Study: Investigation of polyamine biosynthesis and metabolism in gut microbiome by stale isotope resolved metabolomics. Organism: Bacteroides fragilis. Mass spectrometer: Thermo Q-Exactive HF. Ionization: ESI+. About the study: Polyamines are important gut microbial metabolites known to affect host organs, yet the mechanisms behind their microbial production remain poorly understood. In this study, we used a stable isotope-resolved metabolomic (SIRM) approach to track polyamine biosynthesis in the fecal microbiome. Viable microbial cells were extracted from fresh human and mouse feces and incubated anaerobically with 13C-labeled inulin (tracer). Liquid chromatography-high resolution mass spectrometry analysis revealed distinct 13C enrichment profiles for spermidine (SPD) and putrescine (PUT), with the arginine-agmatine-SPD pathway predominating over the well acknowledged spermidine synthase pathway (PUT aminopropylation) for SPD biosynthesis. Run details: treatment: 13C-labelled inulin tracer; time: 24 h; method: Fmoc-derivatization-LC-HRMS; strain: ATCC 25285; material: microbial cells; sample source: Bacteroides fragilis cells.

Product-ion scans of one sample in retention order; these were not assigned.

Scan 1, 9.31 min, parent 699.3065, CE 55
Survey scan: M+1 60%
m/z	rel_int (%)
72.082	4
93.071	4
121.065	37
178.078	47
179.086	100
180.089	8

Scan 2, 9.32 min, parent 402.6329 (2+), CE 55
m/z	rel_int (%)
70.066	7
88.076	13
102.092	7
129.019	8
165.070	5
178.078	52
179.086	100
180.089	14
215.049	6
216.033	8
234.044	4
241.053	5
273.044	5
340.358	26

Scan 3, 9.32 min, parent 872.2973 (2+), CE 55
m/z	rel_int (%)
146.060	36
159.092	14
178.078	49
179.086	100
188.071	34
215.049	32
216.033	47
218.049	11
234.044	20
259.039	13
261.055	11
262.039	22
287.034	22
305.045	13

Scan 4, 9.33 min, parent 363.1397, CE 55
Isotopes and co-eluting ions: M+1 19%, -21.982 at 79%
m/z	rel_int (%)
69.943	8
98.079	7
142.065	9
143.073	14
165.070	66
178.078	51
179.086	100
180.089	63
181.092	20
199.031	7
216.013	7
276.199	7
304.879	11
325.808	7

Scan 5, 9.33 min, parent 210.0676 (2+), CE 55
m/z	rel_int (%)
56.966	33
144.033	7
146.049	10
156.033	8
174.044	11
178.078	51
179.086	100
180.089	16
181.065	6
192.055	5

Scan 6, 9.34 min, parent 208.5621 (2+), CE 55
m/z	rel_int (%)
107.050	11
121.065	5
146.060	4
152.062	10
153.070	39
165.070	4
178.078	31
179.086	42
180.089	9
181.065	100
192.033	12
203.748	4
203.759	9
304.879	7

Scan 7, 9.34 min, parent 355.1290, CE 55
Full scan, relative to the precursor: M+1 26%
m/z	rel_int (%)
178.078	35
179.086	100
180.089	9
310.098	4

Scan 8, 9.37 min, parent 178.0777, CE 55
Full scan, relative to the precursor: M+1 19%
m/z	rel_int (%)
152.062	1
176.062	1
178.078	100

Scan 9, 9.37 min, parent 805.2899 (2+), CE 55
m/z	rel_int (%)
121.065	19
178.078	49
179.086	100
180.089	10
215.049	25
216.033	36
218.049	10
233.060	9
234.044	21
259.039	10
261.055	12
262.039	17
287.034	13
305.045	11

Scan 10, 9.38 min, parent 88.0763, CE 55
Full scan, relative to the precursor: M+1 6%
m/z	rel_int (%)
70.066	2
71.050	1
88.076	100

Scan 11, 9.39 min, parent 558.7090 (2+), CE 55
m/z	rel_int (%)
178.078	55
179.086	100
180.089	11
192.033	17
192.054	4
194.049	45
210.044	7
212.060	25
235.076	5
238.039	5

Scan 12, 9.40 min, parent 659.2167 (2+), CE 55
m/z	rel_int (%)
146.060	27
159.092	10
178.078	53
179.086	100
180.089	13
188.071	20
215.049	23
216.034	37
233.060	9
234.044	20
259.039	10
261.055	10
262.039	17
287.034	11

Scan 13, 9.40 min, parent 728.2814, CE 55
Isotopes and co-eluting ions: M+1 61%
m/z	rel_int (%)
56.966	10
121.065	32
175.028	6
178.078	62
179.086	100
180.089	14
192.033	7
192.055	6
194.049	11
212.060	6
241.054	16
253.054	8
271.064	7
273.044	18

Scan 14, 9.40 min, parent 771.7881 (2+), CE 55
m/z	rel_int (%)
121.065	32
178.078	48
179.086	100
180.089	14
192.033	7
215.049	21
216.034	23
218.049	6
233.060	7
234.044	12
261.055	19
262.039	12
287.034	8
305.045	6

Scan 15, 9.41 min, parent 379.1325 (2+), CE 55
m/z	rel_int (%)
178.078	65
179.086	100
180.089	12
192.033	26
194.049	39
210.044	10
212.060	24
238.039	4
241.054	6
273.044	7

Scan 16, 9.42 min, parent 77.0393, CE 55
m/z	rel_int (%)
50.016	28
51.024	100
53.039	13
77.039	59

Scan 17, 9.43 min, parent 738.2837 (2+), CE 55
m/z	rel_int (%)
178.078	54
179.086	100
180.089	11
192.033	20
194.049	51
210.044	7
212.060	24
235.076	6
238.039	6
241.054	12
253.054	8
271.064	8
273.044	13
360.127	5

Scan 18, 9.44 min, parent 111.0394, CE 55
m/z	rel_int (%)
55.055	86
68.998	75
69.034	47
69.071	100
70.943	94
86.993	43
88.005	38
88.953	46
102.999	40

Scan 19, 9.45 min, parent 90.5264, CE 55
m/z	rel_int (%)
53.946	5
55.483	4
57.789	5
58.160	5
61.252	5
61.325	6
65.039	100
66.149	5
66.155	4
66.172	4
68.811	5
71.635	6
71.719	5
88.825	5

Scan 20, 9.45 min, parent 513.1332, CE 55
m/z	rel_int (%)
56.966	48
171.992	20
178.078	34
179.086	57
180.089	6
190.002	100
192.033	8
195.008	4
208.013	24
213.019	17
273.044	5

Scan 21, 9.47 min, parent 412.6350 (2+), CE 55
m/z	rel_int (%)
121.065	5
178.078	49
179.086	100
180.089	15
192.033	8
215.049	8
217.065	6
261.055	11

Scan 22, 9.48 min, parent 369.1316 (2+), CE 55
m/z	rel_int (%)
56.966	9
86.097	6
121.065	5
129.102	5
146.049	4
174.044	5
178.078	62
179.086	100
180.089	27
192.055	18
210.065	14
273.044	4

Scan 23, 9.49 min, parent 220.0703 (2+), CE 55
m/z	rel_int (%)
174.025	7
178.078	61
179.086	100
180.089	14
183.033	7
192.033	90
193.037	7
194.049	11
210.044	32
212.059	6

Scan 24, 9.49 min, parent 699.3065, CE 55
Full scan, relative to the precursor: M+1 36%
m/z	rel_int (%)
93.070	4
121.065	39
178.078	44
179.086	100
180.089	9

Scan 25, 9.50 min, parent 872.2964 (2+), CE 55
m/z	rel_int (%)
146.060	34
159.092	13
178.078	50
179.086	100
180.089	15
188.071	29
190.002	30
215.049	30
216.033	44
234.044	19
259.039	12
262.039	19
287.034	19
305.045	11

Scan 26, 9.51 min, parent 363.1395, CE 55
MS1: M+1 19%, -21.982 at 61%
m/z	rel_int (%)
122.069	12
143.073	19
154.885	11
165.070	92
178.078	62
179.086	100
180.090	52
181.093	12
217.810	10
263.945	11
304.860	27
304.882	54
349.995	12

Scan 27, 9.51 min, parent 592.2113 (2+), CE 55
m/z	rel_int (%)
121.065	24
178.078	44
179.086	100
180.089	11
192.033	7
206.049	4
215.049	15
216.034	16
218.049	4
233.060	6
234.044	9
261.055	17
262.039	7
279.065	5

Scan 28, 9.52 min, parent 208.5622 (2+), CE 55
m/z	rel_int (%)
107.050	15
123.974	5
152.063	5
153.070	28
154.018	4
178.078	32
179.086	45
180.089	10
181.065	100
192.033	15
194.050	4
204.274	12
304.874	9

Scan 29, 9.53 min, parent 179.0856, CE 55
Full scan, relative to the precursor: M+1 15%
m/z	rel_int (%)
177.070	2
179.086	100

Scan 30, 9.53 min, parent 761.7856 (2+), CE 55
m/z	rel_int (%)
121.065	23
178.078	44
179.086	100
180.089	12
215.049	11
216.033	14
234.044	7
241.054	7
253.054	6
261.055	8
262.039	6
271.064	6
273.044	7
287.034	5
